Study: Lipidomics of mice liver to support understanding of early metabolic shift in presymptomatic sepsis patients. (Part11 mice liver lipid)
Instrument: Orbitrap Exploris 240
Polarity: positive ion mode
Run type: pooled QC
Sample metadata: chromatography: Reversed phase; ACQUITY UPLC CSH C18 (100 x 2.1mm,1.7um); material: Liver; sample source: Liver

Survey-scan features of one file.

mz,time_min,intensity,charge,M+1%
448.306,1.09,4.5e5,-,-
361.274,1.09,4.3e5,1,16
233.190,1.09,3.8e5,-,-
425.230,1.09,3.0e5,-,-
441.204,1.09,2.3e5,-,-
670.197,1.09,1.9e5,-,-
476.337,1.10,6.1e5,1,36
353.188,1.10,5.5e5,1,22
335.279,1.10,4.7e5,1,21
564.296,1.10,2.6e5,-,-
424.342,1.11,2.0e6,1,25
316.321,1.11,6.4e5,-,-
454.374,1.11,3.5e5,1,18
442.353,1.11,2.3e5,-,-
478.293,1.12,1.2e6,1,25
340.321,1.12,5.6e5,1,19
528.309,1.12,2.2e5,1,32
548.335,1.12,2.2e5,1,36
530.288,1.13,1.7e6,1,25
291.253,1.13,2.7e5,-,-
410.348,1.13,2.6e5,1,23
384.348,1.13,1.8e5,-,-
482.369,1.14,1.2e6,1,26
454.329,1.14,7.9e5,1,23
390.337,1.14,2.6e5,1,28
400.415,1.16,9.1e5,1,26
482.324,1.16,2.5e5,1,27
438.343,1.18,6.9e5,1,24
318.300,1.18,2.3e5,-,-
366.337,1.19,1.5e6,1,25
394.316,1.20,2.1e5,-,-
480.345,1.21,6.0e5,1,25
450.358,1.22,2.0e5,1,37
282.279,1.23,1.5e6,1,20
300.290,1.23,9.3e5,1,21
776.573,1.25,2.2e5,1,50
504.345,1.26,3.4e5,1,31
284.331,1.28,8.2e5,1,19
732.547,1.28,3.5e5,1,41
688.521,1.29,5.0e5,1,39
